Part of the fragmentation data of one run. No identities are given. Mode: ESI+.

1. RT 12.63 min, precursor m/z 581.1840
{"ions": [[539.2005,9.1],[521.1937,7.2],[517.1614,6.9],[485.3122,7.3],[440.0966,5.7],[428.1190,12.1],[394.0953,12.6],[393.1033,16.3],[392.0998,100.0],[378.0682,9.7],[377.0723,14.1],[376.0682,89.7],[350.0882,11.0],[305.9890,16.0],[293.9861,8.6],[292.9810,19.1],[144.0853,14.6],[131.0534,17.4],[120.0848,45.9],[107.0527,9.8],[105.0735,58.1],[103.0573,47.9]]}

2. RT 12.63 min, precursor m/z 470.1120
{"ions": [[470.1099,100.0],[430.1243,1.1],[428.1235,1.0],[403.1285,1.2],[402.1378,1.1],[386.0685,1.1],[376.0668,0.9],[334.0116,0.8],[327.2524,1.0],[319.9994,1.5],[254.7573,0.9],[252.9575,0.9],[176.1252,1.0],[175.1246,1.7],[172.1182,3.3],[145.1036,0.8],[121.1078,0.9],[120.0856,1.5],[119.0893,0.8],[116.0580,1.4],[95.0863,0.9],[70.0769,0.9]]}

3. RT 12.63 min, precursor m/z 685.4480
{"ions": [[685.4476,100.0],[572.1627,2.2],[522.1031,3.8],[497.0492,2.6],[460.1419,2.2],[456.0259,3.1],[454.0762,6.5],[454.0220,2.1],[449.1303,2.7],[448.1320,2.4],[407.1130,5.8],[406.1147,11.4],[392.0894,1.9],[390.0882,3.9],[348.1732,1.9],[203.1267,2.2],[195.1012,1.7],[192.1392,2.1],[137.0134,5.1],[133.1071,1.7],[129.0542,1.7],[121.0174,7.4]]}

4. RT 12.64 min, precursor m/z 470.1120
{"ions": [[470.1079,100.0],[412.4133,0.8],[391.6664,0.9],[373.0025,1.7],[342.9855,1.1],[337.7041,1.4],[277.9888,1.0],[230.2498,1.0],[221.1476,1.3],[220.9857,1.7],[211.1329,2.4],[177.0818,0.9],[173.0586,0.8],[172.1167,3.4],[146.0692,0.9],[145.1071,0.9],[121.0653,1.0],[120.0846,1.0],[119.0912,1.2],[116.0570,0.9],[88.0783,1.7],[81.0733,1.3]]}

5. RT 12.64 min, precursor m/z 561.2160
{"ions": [[499.2123,5.6],[448.1280,5.9],[443.1464,4.5],[430.1180,4.5],[408.1126,11.5],[407.1184,20.5],[406.1160,100.0],[392.0836,7.3],[391.0872,12.9],[390.0855,70.7],[388.1050,4.3],[364.1051,10.7],[348.0369,7.4],[334.0208,11.0],[320.0064,6.7],[305.9890,16.2],[293.9868,6.6],[292.9807,15.4],[291.9746,4.7],[112.1161,5.0],[110.0993,5.9],[86.1001,8.8]]}

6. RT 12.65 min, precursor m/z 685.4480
{"ions": [[685.4501,100.0],[601.1183,4.0],[522.1046,8.8],[497.0551,3.6],[461.1279,2.6],[460.1221,3.5],[455.0868,2.9],[454.0832,8.8],[449.1343,5.7],[448.1214,7.3],[418.1237,3.5],[408.1168,4.5],[407.1182,6.9],[406.1162,40.6],[390.0851,9.7],[318.9799,4.0],[268.9940,3.0],[267.0051,2.3],[137.0126,3.5],[122.0188,2.5],[121.0164,8.4],[118.9985,2.9]]}

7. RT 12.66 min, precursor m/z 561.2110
{"ions": [[499.2090,4.4],[448.1295,5.9],[443.1458,5.1],[432.1261,4.8],[408.1118,12.5],[407.1180,17.4],[406.1160,100.0],[392.0813,7.3],[391.0883,11.1],[390.0847,68.1],[364.1048,12.0],[348.0361,5.9],[334.0211,9.3],[320.0036,5.3],[305.9892,16.4],[293.9878,6.6],[292.9804,14.1],[291.9740,5.1],[128.1113,4.4],[112.1164,4.7],[110.1003,5.9],[86.0989,7.5]]}

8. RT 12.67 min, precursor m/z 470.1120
{"ions": [[470.1100,100.0],[454.1090,1.1],[429.3096,1.2],[413.0943,1.0],[332.9391,1.0],[275.9754,1.0],[235.1434,2.4],[218.1225,1.1],[174.0491,1.1],[172.1179,2.9],[164.1167,1.0],[161.0467,1.2],[145.0794,1.1],[142.9414,1.0],[136.0832,1.9],[128.0671,1.1],[119.0863,1.4],[116.0544,2.4],[103.0562,1.3],[95.0878,1.1],[88.0778,1.4],[73.0668,1.9]]}

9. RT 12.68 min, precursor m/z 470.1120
{"ions": [[470.1107,100.0],[467.1502,1.1],[444.1275,1.2],[416.0717,1.0],[376.0728,1.9],[350.2966,1.3],[348.0366,1.4],[291.9559,2.0],[275.1065,2.0],[273.3437,1.5],[220.0305,1.0],[212.2404,1.5],[209.1448,0.9],[207.1221,1.2],[196.1290,1.0],[187.9863,1.8],[173.1240,1.4],[172.1188,4.1],[159.0800,0.9],[116.0540,2.1],[109.1054,1.1],[105.0734,1.5]]}

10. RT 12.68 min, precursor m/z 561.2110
{"ions": [[499.2124,4.8],[448.1303,5.4],[443.1458,6.1],[430.1194,4.1],[408.1154,10.7],[407.1189,16.2],[406.1163,100.0],[392.0836,8.1],[391.0869,10.2],[390.0848,67.8],[388.1058,4.4],[364.1039,11.5],[348.0373,6.7],[334.0208,8.8],[320.0065,6.6],[305.9897,17.5],[293.9870,5.2],[292.9810,13.6],[128.1110,4.1],[112.1167,5.2],[110.1015,7.2],[86.1001,6.8]]}

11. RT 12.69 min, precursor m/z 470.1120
{"ions": [[470.1092,100.0],[452.0981,1.4],[443.1170,1.1],[425.9803,0.8],[388.9767,1.0],[387.9622,0.9],[375.9619,1.0],[326.9630,2.0],[267.2199,1.6],[252.9668,0.9],[224.9654,1.5],[205.2010,0.9],[189.0906,0.9],[180.0777,0.9],[179.0334,1.0],[179.0043,1.0],[172.1189,3.1],[162.0459,0.9],[148.0806,1.1],[141.9738,1.1],[129.0749,1.8],[107.0897,2.4]]}

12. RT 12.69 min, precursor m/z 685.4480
{"ions": [[685.4509,65.8],[523.1087,10.0],[522.1055,37.8],[497.0473,3.2],[462.1199,3.8],[461.1392,3.6],[460.1322,7.3],[454.0801,35.3],[450.1308,4.8],[449.1279,9.2],[448.1269,18.8],[418.1159,8.7],[408.1147,16.1],[407.1170,30.2],[406.1164,100.0],[392.0949,3.2],[391.0874,5.5],[390.0844,22.5],[388.1068,4.1],[334.0208,4.9],[137.0149,4.1],[121.0171,11.8]]}

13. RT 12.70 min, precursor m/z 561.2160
{"ions": [[499.2059,4.1],[448.1268,4.0],[443.1466,4.2],[430.1153,6.2],[408.1133,9.8],[407.1188,18.0],[406.1165,100.0],[392.0824,8.5],[391.0884,12.7],[390.0851,67.8],[364.1035,11.0],[348.0358,7.4],[334.0188,7.2],[320.0039,4.1],[305.9891,14.2],[293.9857,5.1],[292.9805,12.4],[291.9721,6.4],[112.1167,4.6],[110.1006,5.5],[97.0679,4.6],[86.1000,8.4]]}

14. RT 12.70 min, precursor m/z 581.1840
{"ions": [[517.1683,7.5],[485.3128,17.1],[434.1107,8.6],[428.1216,9.8],[394.0930,7.4],[393.1041,15.6],[392.1002,100.0],[378.0629,10.4],[377.0710,17.9],[376.0689,87.5],[350.0880,10.2],[305.9896,15.3],[293.9847,8.6],[292.9810,20.4],[291.9722,8.4],[160.1190,9.8],[144.0836,21.2],[131.0535,23.1],[120.0849,44.7],[107.0527,10.2],[105.0736,59.5],[103.0579,52.4]]}

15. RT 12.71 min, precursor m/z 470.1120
{"ions": [[470.1107,100.0],[430.1148,2.6],[389.0895,2.4],[363.6547,1.7],[336.3060,1.5],[326.9673,2.2],[315.8968,1.8],[275.2598,1.6],[254.9569,1.5],[252.9702,3.1],[250.0439,2.6],[247.9148,1.4],[241.1710,1.3],[208.0867,1.6],[192.1066,1.9],[172.1156,2.2],[163.1469,1.8],[162.1504,1.6],[141.9788,1.5],[119.0942,2.3],[119.0828,1.3],[116.0565,3.4]]}

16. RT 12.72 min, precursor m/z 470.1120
{"ions": [[470.1101,100.0],[426.3777,2.2],[388.1057,2.2],[327.9645,2.0],[326.9853,2.6],[305.9901,1.8],[303.9687,2.9],[245.9934,1.5],[226.9841,1.9],[225.9733,2.2],[215.0910,1.6],[199.1035,2.5],[190.0670,3.6],[180.1756,1.4],[172.1187,3.1],[145.0889,1.8],[141.0711,2.0],[131.0790,1.5],[116.9721,1.7],[116.0594,2.8],[93.0778,1.7],[91.0574,2.9]]}

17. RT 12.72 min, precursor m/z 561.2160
{"ions": [[499.2131,4.9],[448.1290,8.5],[443.1468,4.3],[430.1194,5.5],[408.1158,8.7],[407.1203,18.1],[406.1159,100.0],[392.0863,8.9],[391.0844,9.9],[390.0847,63.4],[364.1024,7.4],[348.0378,7.2],[334.0222,8.3],[306.9967,5.1],[305.9890,12.9],[293.9902,4.3],[292.9807,17.7],[291.9715,4.7],[112.1147,5.1],[110.1001,6.8],[97.0665,4.3],[86.0998,7.1]]}

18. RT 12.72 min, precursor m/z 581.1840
{"ions": [[485.3140,15.4],[428.1241,12.1],[394.0958,9.2],[393.1034,18.9],[392.1004,97.7],[378.0662,10.7],[377.0717,15.5],[376.0677,100.0],[350.0899,17.0],[305.9896,15.5],[293.9885,10.4],[292.9805,23.3],[160.1171,7.1],[146.1015,12.5],[144.0850,23.3],[131.0530,24.5],[129.0725,9.0],[120.0851,50.2],[107.0535,13.5],[105.0739,59.5],[103.0578,46.3],[79.0575,7.3]]}

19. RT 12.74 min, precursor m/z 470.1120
{"ions": [[470.1114,100.0],[398.4128,2.2],[388.1160,4.4],[377.1078,2.1],[376.0715,1.9],[364.1102,3.5],[279.0056,2.1],[254.9699,2.2],[238.1168,1.6],[229.1182,2.2],[220.9915,1.9],[216.0480,3.2],[173.1317,3.6],[172.1374,2.0],[166.1240,3.6],[159.1187,2.7],[148.1171,3.4],[133.0650,1.7],[116.0560,7.9],[95.0982,1.6],[94.0668,1.6],[81.0703,1.8]]}

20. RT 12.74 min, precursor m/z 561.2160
{"ions": [[499.2069,4.7],[448.1263,5.2],[443.1490,4.7],[432.1312,8.2],[430.1151,5.1],[408.1104,12.2],[407.1194,19.2],[406.1154,100.0],[392.0839,6.6],[391.0876,12.7],[390.0845,64.8],[388.1096,6.0],[364.1029,11.0],[348.0393,6.0],[334.0204,11.2],[305.9904,14.6],[293.9877,6.6],[292.9794,11.1],[291.9686,5.6],[112.1158,5.0],[110.1010,8.2],[86.0994,7.1]]}

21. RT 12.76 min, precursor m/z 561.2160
{"ions": [[499.2087,7.1],[443.1478,6.3],[432.1352,5.1],[430.1193,4.7],[408.1148,10.3],[407.1170,17.6],[406.1168,100.0],[392.0860,7.5],[391.0866,13.4],[390.0846,67.1],[364.1057,9.7],[348.0348,7.6],[334.0214,8.6],[320.0045,5.7],[306.9956,5.5],[305.9908,15.2],[293.9882,8.0],[292.9804,14.4],[128.1112,5.2],[112.1165,5.7],[110.1013,9.8],[86.1001,12.9]]}

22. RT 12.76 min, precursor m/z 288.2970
{"ions": [[288.2938,48.5],[271.2886,8.4],[270.2809,31.9],[204.9945,7.7],[188.1500,8.0],[173.1176,10.1],[145.0891,9.0],[144.0830,12.3],[140.9505,7.3],[136.0981,10.1],[135.0898,17.7],[123.0955,23.4],[122.0865,14.2],[115.0559,12.5],[106.0907,81.6],[103.0575,28.4],[91.0570,12.5],[89.0833,9.7],[88.0789,100.0],[85.1032,20.3],[71.0718,12.1],[70.0681,66.1]]}

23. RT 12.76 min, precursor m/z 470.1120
{"ions": [[470.1097,100.0],[461.1722,3.6],[439.1634,2.6],[436.1151,2.6],[375.9733,2.4],[294.9810,2.9],[278.9979,3.4],[252.9585,6.4],[209.1293,2.8],[204.0143,2.4],[172.1186,5.9],[168.1419,2.3],[161.1405,2.7],[149.0506,2.2],[147.1130,3.0],[137.1278,4.1],[123.1206,2.3],[116.0574,5.6],[97.1062,3.3],[96.0828,2.8],[91.0604,2.9],[83.0882,2.6]]}

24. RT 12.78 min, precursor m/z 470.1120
{"ions": [[470.1080,100.0],[429.0987,4.1],[383.9371,5.1],[376.0689,8.6],[375.9332,3.2],[305.9872,9.7],[292.9709,3.8],[291.9769,3.0],[279.0110,6.5],[230.2412,2.8],[229.1213,4.2],[226.9794,5.3],[224.9654,3.5],[195.0072,3.6],[172.1232,9.2],[149.1210,3.2],[142.9431,3.5],[133.1043,3.2],[131.0863,3.2],[116.0547,5.5],[103.0580,2.8],[95.0881,3.2]]}

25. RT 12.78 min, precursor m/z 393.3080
{"ions": [[184.0009,3.7],[151.0349,5.0],[150.0309,69.2],[149.0278,100.0],[122.0373,5.3],[121.0326,13.8],[118.0643,2.1],[105.0364,2.2],[93.0360,2.8]]}

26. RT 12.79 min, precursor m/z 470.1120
{"ions": [[470.1107,100.0],[460.4500,3.8],[448.4160,4.6],[386.0814,2.9],[376.0686,7.7],[367.2607,2.7],[362.0533,2.3],[360.0791,2.3],[292.9783,6.9],[291.9539,4.2],[275.0962,2.4],[264.1436,3.9],[252.9617,2.8],[249.0703,9.3],[235.1761,2.2],[226.9920,3.7],[212.2336,2.2],[186.9402,2.7],[172.1165,14.9],[168.9958,2.9],[136.0180,4.1],[87.0263,5.2]]}

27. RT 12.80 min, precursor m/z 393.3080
{"ions": [[151.0320,5.7],[150.0311,45.9],[149.0277,100.0],[141.9830,2.0],[122.0360,4.7],[121.0321,12.6],[93.0365,2.6]]}

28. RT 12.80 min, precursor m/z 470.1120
{"ions": [[470.1080,100.0],[394.0889,4.4],[392.1183,4.5],[390.0705,4.2],[376.0645,10.4],[350.0752,6.7],[305.1469,5.7],[279.0027,9.1],[268.3040,4.0],[264.9902,4.7],[255.9970,4.3],[255.9615,6.1],[249.0760,16.7],[228.9837,5.7],[172.1234,10.2],[168.9932,7.3],[139.0746,4.2],[131.0935,4.0],[116.0610,7.0],[107.0553,4.4],[95.0818,4.5],[70.0746,4.4]]}

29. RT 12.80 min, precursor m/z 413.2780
{"ions": [[413.2794,25.4],[376.1155,12.6],[321.3369,10.2],[301.1440,43.7],[252.9606,23.3],[230.2509,16.1],[203.2296,13.5],[202.2190,24.7],[190.0329,10.7],[189.0221,100.0],[174.1282,9.7],[171.0087,24.2],[155.0993,10.7],[155.0538,10.2],[136.0780,10.2],[107.0863,9.7],[93.0730,13.3],[91.0276,11.9],[88.0267,30.2],[88.0180,12.7],[81.0696,16.6],[73.0506,10.4]]}

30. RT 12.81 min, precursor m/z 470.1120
{"ions": [[470.1106,100.0],[361.2077,8.6],[305.1328,14.2],[294.0009,5.8],[292.9852,6.5],[257.9583,7.9],[254.9638,13.0],[249.0742,23.6],[229.1191,7.5],[227.9606,7.9],[207.1068,5.1],[172.1211,11.2],[147.1251,5.6],[146.0261,5.1],[118.0610,5.4],[116.0534,9.2],[107.0895,5.4],[102.0515,5.1],[95.0859,6.0],[93.0705,8.4],[91.0555,5.2],[81.0744,5.7]]}

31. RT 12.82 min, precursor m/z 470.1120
{"ions": [[470.1089,100.0],[454.1089,9.7],[440.2010,7.7],[436.1235,5.2],[429.1054,6.9],[390.0813,6.3],[385.0641,5.9],[361.2028,11.8],[350.1028,5.3],[344.9396,5.6],[305.1464,17.5],[292.9858,6.2],[254.9637,17.0],[251.1848,8.4],[249.0741,19.1],[224.1073,6.6],[211.0852,20.6],[211.0497,10.4],[187.9480,5.3],[172.1193,15.1],[119.0911,8.4],[81.0733,5.9]]}

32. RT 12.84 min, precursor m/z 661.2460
{"ions": [[495.2757,6.2],[472.1073,10.1],[471.1122,18.3],[470.1097,71.4],[439.2119,5.4],[383.1472,3.3],[193.1466,11.4],[192.1438,100.0],[174.1322,6.3],[159.1077,3.1],[149.1241,4.3],[134.1007,3.7],[122.0997,4.2],[121.0926,8.1],[120.0857,2.5]]}

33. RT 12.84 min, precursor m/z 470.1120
{"ions": [[470.1081,100.0],[390.0806,8.8],[388.9655,7.2],[385.0518,6.1],[313.0673,6.5],[305.9854,6.6],[292.0863,6.1],[273.9679,6.1],[270.2954,6.6],[256.9583,6.1],[252.9617,8.6],[186.9457,7.0],[179.0682,6.8],[172.1178,12.5],[145.0822,8.6],[141.9833,5.9],[138.0400,8.0],[119.0912,6.8],[116.0562,6.8],[88.0735,6.1],[81.0714,6.0],[70.0696,7.1]]}

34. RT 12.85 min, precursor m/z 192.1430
{"ions": [[159.1083,3.6],[149.1248,4.6],[148.1167,13.2],[144.0887,3.7],[135.1055,13.8],[134.1004,100.0],[133.0915,4.4],[132.0855,6.4],[122.1000,14.9],[121.0914,25.0],[120.0848,73.0],[119.0771,10.5],[118.0685,9.1],[117.0732,5.0],[115.0583,4.6],[108.0829,5.2],[107.0750,17.3],[106.0694,30.2],[94.0692,3.9],[91.0575,12.0],[79.0571,3.1],[77.0423,4.2]]}

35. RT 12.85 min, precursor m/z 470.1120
{"ions": [[470.1054,100.0],[454.0950,9.3],[429.3660,10.2],[392.0948,16.9],[385.0592,13.9],[313.0710,8.1],[305.1337,19.0],[300.9788,10.6],[292.9781,8.6],[262.0497,8.7],[249.0717,10.1],[187.9473,18.1],[186.9625,7.4],[179.0705,18.3],[173.1165,7.0],[172.1221,9.3],[160.8957,10.6],[138.0425,12.3],[119.0919,6.6],[116.0580,7.3],[95.0894,8.0],[79.0578,5.8]]}

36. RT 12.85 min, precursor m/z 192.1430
{"ions": [[159.1058,5.6],[158.1017,7.7],[148.1156,9.2],[135.1049,11.5],[134.1010,100.0],[132.0850,5.6],[122.1012,10.0],[121.0906,29.6],[120.0844,73.9],[119.0748,9.5],[118.0707,15.9],[117.0682,5.5],[108.0852,6.3],[107.0901,4.4],[107.0752,16.7],[106.0685,42.1],[105.0749,3.9],[94.0693,6.5],[93.0635,4.1],[92.0534,4.9],[91.0590,10.9],[77.0426,7.0]]}

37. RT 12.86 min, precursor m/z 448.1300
{"ions": [[408.1129,12.8],[407.1180,19.5],[406.1151,100.0],[391.0847,2.5],[390.0860,12.0],[389.1068,3.5],[388.1053,8.9],[364.1036,13.0],[348.0388,2.4],[334.0207,3.8],[320.0042,5.0],[306.9973,4.9],[305.9891,5.8],[293.9872,3.1],[292.9820,7.5],[291.0052,3.0],[266.9783,10.8],[248.9653,2.6],[224.9665,3.7],[183.9938,3.4],[165.9807,2.4],[141.9818,9.9]]}

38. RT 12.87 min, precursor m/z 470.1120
{"ions": [[470.1089,100.0],[399.0781,13.7],[398.0592,11.0],[390.0880,34.4],[386.0598,13.4],[385.0637,11.7],[385.0349,14.7],[352.0762,8.7],[317.0339,17.5],[305.9879,14.2],[292.9781,23.6],[291.9810,9.2],[262.0519,14.9],[254.0973,8.7],[187.9549,11.6],[179.0696,34.7],[172.1201,27.7],[146.0889,27.0],[138.0413,17.6],[119.0862,9.8],[116.0553,13.5],[94.0709,10.5]]}

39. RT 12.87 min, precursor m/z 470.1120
{"ions": [[470.1109,100.0],[436.1654,12.8],[399.0693,13.6],[398.0657,15.0],[390.0819,29.1],[386.0469,12.3],[385.0540,50.9],[320.9909,15.6],[320.0048,16.9],[315.0372,14.1],[313.0614,22.8],[305.9859,16.9],[305.1357,16.8],[292.9852,18.1],[291.9612,11.0],[256.9463,10.7],[179.0676,20.5],[146.0863,27.7],[145.0793,11.1],[138.0403,19.6],[116.0454,16.2],[81.0730,18.7]]}

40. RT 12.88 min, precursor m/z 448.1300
{"ions": [[408.1125,11.0],[407.1189,22.7],[406.1163,100.0],[391.0930,3.0],[390.0875,16.0],[388.1059,11.2],[365.1067,3.6],[364.1047,13.7],[348.0373,3.1],[334.0199,3.3],[320.0092,4.2],[306.9958,6.3],[305.9898,6.4],[293.9889,2.9],[292.9821,7.9],[290.9991,3.3],[266.9770,11.4],[252.9614,3.3],[248.9663,3.6],[224.9685,4.4],[183.9944,3.9],[141.9827,8.8]]}

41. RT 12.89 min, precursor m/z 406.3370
{"ions": [[388.1050,72.2],[364.1068,39.9],[320.0044,93.0],[306.9952,45.7],[306.1279,30.7],[305.9884,32.8],[293.9884,21.2],[292.9831,38.6],[277.9916,31.1],[268.9681,43.3],[265.9879,40.7],[248.9520,29.1],[235.0055,22.4],[224.9664,90.9],[223.1336,24.9],[216.9851,29.1],[198.0584,21.2],[195.9864,20.8],[141.9830,100.0],[123.0498,20.8],[122.0094,21.2],[93.0713,21.2]]}

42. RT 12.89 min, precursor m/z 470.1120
{"ions": [[470.1060,100.0],[398.0656,33.2],[390.0794,63.7],[385.0557,49.1],[334.0163,22.4],[313.0592,49.2],[305.9877,41.8],[293.9882,23.1],[292.9824,38.2],[280.2053,15.6],[280.0898,15.1],[279.0726,17.4],[264.9844,14.9],[251.9536,14.7],[179.0689,44.8],[146.0901,34.7],[145.0839,18.6],[138.0400,24.0],[120.0849,60.8],[104.0548,19.4],[95.0873,19.9],[81.0732,19.9]]}

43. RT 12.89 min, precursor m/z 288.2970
{"ions": [[288.2983,47.9],[270.2894,21.3],[268.9870,7.8],[252.9582,7.5],[250.9773,23.6],[248.9974,6.1],[226.2615,7.7],[222.9423,7.8],[205.0267,5.8],[178.9667,17.2],[137.1073,5.3],[135.0963,8.4],[134.0747,5.5],[118.0606,13.6],[106.0889,80.2],[103.0586,5.9],[102.0948,18.7],[91.0566,5.3],[89.0826,6.7],[88.0783,100.0],[71.0870,6.0],[70.0687,41.5]]}

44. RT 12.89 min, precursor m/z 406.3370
{"ions": [[389.0984,63.5],[365.1837,25.8],[364.1083,76.0],[360.3149,21.3],[334.0184,22.3],[320.0023,33.1],[307.9999,25.7],[306.9952,82.4],[306.1189,28.4],[305.9795,26.4],[292.9878,23.6],[277.9947,26.4],[266.9750,76.3],[248.9700,30.7],[235.0103,33.8],[223.1323,19.6],[223.0034,37.5],[183.9922,34.5],[180.9929,21.3],[165.9811,54.0],[141.9845,100.0],[95.0878,27.7]]}

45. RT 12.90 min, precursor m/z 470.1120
{"ions": [[390.0831,75.3],[385.0509,82.9],[376.0671,34.7],[350.0839,19.5],[349.0699,19.0],[320.0049,20.3],[313.0602,52.8],[307.0612,17.8],[305.9879,100.0],[293.9929,31.8],[292.9790,66.9],[291.9677,17.5],[262.0580,23.1],[252.9624,36.4],[251.9525,21.1],[224.9667,18.5],[179.0741,31.3],[163.0185,18.0],[146.0842,25.0],[141.9784,21.3],[138.0396,39.8],[120.0878,17.2]]}

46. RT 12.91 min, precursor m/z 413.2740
{"ions": [[394.0751,6.5],[390.0866,6.5],[371.2868,8.6],[352.3619,11.9],[327.9734,26.3],[326.9958,5.1],[326.9790,16.7],[318.7353,6.8],[292.0976,9.8],[251.9726,5.3],[221.1169,7.9],[220.9901,13.3],[219.1766,12.7],[173.0509,5.3],[172.0818,9.8],[168.1083,6.3],[151.0246,6.8],[147.0725,12.7],[116.0556,100.0],[91.0547,10.7],[88.0258,8.6],[79.0592,5.0]]}

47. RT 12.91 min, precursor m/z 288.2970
{"ions": [[288.2948,33.8],[270.2852,11.5],[250.9802,12.8],[250.9624,7.6],[248.9934,13.8],[226.2581,6.1],[223.9556,4.4],[207.0037,4.8],[202.9992,4.4],[148.0936,4.4],[123.0966,5.2],[121.0749,6.9],[120.0849,4.8],[107.0928,6.2],[106.0904,52.7],[102.1000,9.3],[102.0924,8.2],[102.0879,3.7],[89.0770,4.1],[88.0800,100.0],[71.0720,4.5],[70.0695,33.5]]}

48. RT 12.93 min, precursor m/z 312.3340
{"ions": [[312.3337,64.7],[178.9708,7.0],[166.1647,6.7],[160.1237,8.3],[130.1251,7.5],[124.0907,9.6],[117.1157,9.4],[116.1124,12.1],[111.1202,8.6],[106.0876,31.2],[102.0963,72.0],[100.0756,13.2],[97.1028,10.0],[97.0686,7.8],[95.0891,7.7],[93.0734,14.8],[88.0780,100.0],[86.0633,15.1],[83.0868,11.0],[70.0667,21.9],[69.0748,7.3],[68.0522,8.9]]}

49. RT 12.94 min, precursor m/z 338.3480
{"ions": [[149.1382,14.0],[135.1209,27.6],[125.0994,14.3],[121.1047,32.0],[114.0943,17.1],[111.0847,32.1],[109.1048,29.8],[107.0892,59.4],[100.0792,39.2],[97.1048,78.7],[97.0688,45.2],[95.0891,81.7],[93.0734,81.2],[91.0575,29.8],[86.0638,14.5],[83.0889,100.0],[81.0734,75.6],[79.0577,51.6],[77.0412,25.1],[71.0885,14.7],[69.0732,58.9],[67.0575,22.5]]}

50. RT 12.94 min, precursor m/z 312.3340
{"ions": [[312.3329,42.9],[296.2967,7.0],[254.9398,6.4],[252.9431,5.4],[245.1230,9.3],[232.1102,6.0],[180.1285,5.7],[169.1020,6.4],[144.1376,11.4],[136.1029,6.8],[130.0687,4.7],[116.1147,4.7],[116.1043,13.6],[112.0750,4.7],[109.1051,9.9],[107.0882,6.2],[106.0894,27.2],[105.0727,7.3],[102.0946,39.4],[88.0792,100.0],[79.0568,4.6],[74.0631,11.8]]}

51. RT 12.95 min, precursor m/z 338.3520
{"ions": [[149.1377,12.7],[135.1216,31.9],[125.1015,12.4],[121.1058,37.8],[114.0957,14.2],[111.0842,34.5],[109.1050,31.4],[107.0891,55.3],[100.0795,24.6],[97.1049,65.5],[97.0686,42.5],[95.0892,77.4],[93.0734,100.0],[91.0582,35.8],[86.0636,21.0],[83.0891,92.3],[81.0734,62.8],[79.0576,47.9],[77.0418,20.0],[71.0886,12.6],[69.0736,59.1],[67.0576,16.9]]}

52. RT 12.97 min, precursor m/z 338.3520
{"ions": [[149.1376,15.3],[135.1214,34.1],[125.1008,12.3],[121.1055,45.4],[114.0953,15.6],[111.1200,14.1],[111.0842,30.8],[109.1050,37.1],[107.0895,64.2],[100.0793,24.8],[97.1047,86.7],[97.0689,53.8],[95.0892,89.0],[93.0736,97.9],[91.0581,35.9],[86.0634,18.0],[83.0891,100.0],[81.0737,76.4],[79.0576,60.9],[77.0420,22.1],[69.0732,67.4],[67.0576,20.0]]}

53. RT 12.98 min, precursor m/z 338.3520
{"ions": [[321.3233,7.9],[297.3396,11.2],[296.3368,37.7],[240.2738,7.1],[167.1487,9.1],[163.1517,13.2],[153.1312,9.1],[149.1369,48.5],[139.1160,21.0],[137.1364,7.2],[136.1250,9.4],[135.1208,100.0],[128.1475,9.2],[125.1002,25.0],[123.1201,12.8],[122.1086,8.2],[121.1054,93.9],[114.0950,12.7],[111.0852,26.1],[109.1057,15.4],[107.0896,39.2],[105.0738,13.4]]}

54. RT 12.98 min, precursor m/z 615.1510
{"ions": [[615.1523,100.0],[283.0543,0.7],[270.0045,1.0],[269.0055,1.4],[268.0078,0.7],[267.0089,1.0],[221.0954,0.6],[149.0631,0.6],[147.0710,0.8],[73.0501,0.6]]}

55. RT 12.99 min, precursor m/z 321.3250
{"ions": [[281.0582,26.0],[265.0260,40.8],[250.9774,9.5],[249.9979,16.1],[248.9975,65.7],[205.0180,12.8],[135.1221,10.5],[121.1047,26.4],[109.1057,30.0],[107.0892,21.4],[105.0744,8.7],[97.1042,36.0],[96.0941,9.3],[95.0898,100.0],[93.0738,44.0],[91.0574,25.1],[83.0892,39.6],[81.0730,71.5],[79.0581,46.5],[77.0410,23.4],[69.0731,25.4],[67.0578,24.6]]}

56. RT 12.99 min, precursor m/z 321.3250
{"ions": [[281.0599,29.8],[266.0280,10.0],[265.0247,35.0],[250.9955,9.3],[248.9948,64.6],[135.1203,13.7],[123.1218,12.7],[121.1064,23.9],[111.0835,11.2],[109.1045,48.0],[107.0879,21.2],[97.1044,36.3],[97.0693,16.9],[95.0893,100.0],[93.0743,57.4],[91.0583,22.3],[83.0893,47.5],[81.0735,92.5],[79.0574,51.2],[77.0414,27.8],[69.0740,26.5],[67.0579,22.8]]}

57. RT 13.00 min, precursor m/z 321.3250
{"ions": [[281.0570,22.2],[266.0262,9.9],[265.0260,37.9],[250.9734,8.9],[249.9950,9.5],[248.9944,51.8],[191.0065,11.8],[135.1224,9.7],[121.1053,16.6],[109.1055,30.5],[107.0889,34.1],[97.1059,48.0],[96.0898,10.2],[95.0886,100.0],[93.0737,58.8],[91.0581,20.6],[83.0890,47.8],[81.0733,83.6],[79.0579,38.4],[77.0422,17.0],[69.0731,31.4],[67.0576,23.4]]}

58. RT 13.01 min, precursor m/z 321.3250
{"ions": [[281.0597,32.1],[266.0307,9.5],[265.0252,49.6],[249.9985,11.5],[248.9949,77.1],[207.0419,10.7],[205.0219,17.9],[191.0055,9.8],[135.1218,13.4],[121.1050,22.6],[109.1050,33.3],[107.0880,25.9],[97.1052,28.5],[95.0897,100.0],[93.0735,55.0],[91.0577,26.4],[83.0886,40.4],[81.0736,75.5],[79.0583,31.3],[77.0415,18.8],[69.0736,20.0],[67.0579,26.5]]}

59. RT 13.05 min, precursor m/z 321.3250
{"ions": [[282.0605,9.4],[281.0590,39.8],[267.0231,12.6],[266.0280,18.0],[265.0276,56.6],[250.9943,9.3],[250.9663,5.4],[249.9949,18.2],[248.9946,100.0],[207.0340,21.6],[205.0202,15.6],[191.0081,13.4],[109.1045,7.8],[107.0890,6.5],[97.1054,9.8],[95.0893,25.0],[93.0733,9.9],[83.0886,13.1],[81.0726,21.8],[79.0582,13.6],[73.0500,5.3],[69.0737,11.8]]}

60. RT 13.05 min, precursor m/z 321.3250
{"ions": [[283.0520,6.7],[282.0615,10.3],[281.0580,40.1],[267.0098,14.7],[266.0249,13.7],[265.0279,64.7],[250.9922,14.9],[249.9948,19.0],[248.9944,100.0],[207.0376,15.4],[205.0217,16.0],[192.9892,7.6],[191.0040,8.2],[121.1056,7.4],[109.1060,9.6],[107.0884,5.9],[97.1045,6.2],[95.0888,17.8],[93.0727,11.2],[83.0887,9.3],[81.0733,11.9],[79.0568,9.1]]}

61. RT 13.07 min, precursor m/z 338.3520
{"ions": [[149.1340,11.8],[135.1205,23.6],[125.1008,15.4],[121.1052,34.5],[114.0949,11.9],[111.1222,16.7],[111.0839,19.1],[109.1043,35.8],[107.0891,60.8],[100.0790,26.0],[97.1050,70.2],[97.0690,36.5],[95.0889,73.0],[93.0731,94.4],[91.0582,33.7],[86.0648,14.1],[83.0894,100.0],[81.0729,53.8],[79.0574,45.0],[77.0422,17.8],[69.0735,57.4],[67.0579,14.8]]}

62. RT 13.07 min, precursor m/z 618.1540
{"ions": [[618.1512,65.3],[617.2232,1.4],[617.1511,100.0]]}

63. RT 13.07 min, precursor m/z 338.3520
{"ions": [[149.1366,15.8],[135.1202,33.7],[121.1051,48.0],[114.0956,17.4],[111.1203,20.2],[111.0855,30.9],[109.1040,33.1],[107.0892,66.9],[100.0797,33.7],[97.1045,90.2],[97.0690,49.7],[95.0888,83.4],[93.0736,90.7],[91.0585,33.8],[86.0629,22.6],[83.0896,100.0],[81.0737,92.4],[79.0585,52.2],[77.0413,20.3],[71.0895,12.4],[69.0734,63.2],[67.0579,28.2]]}
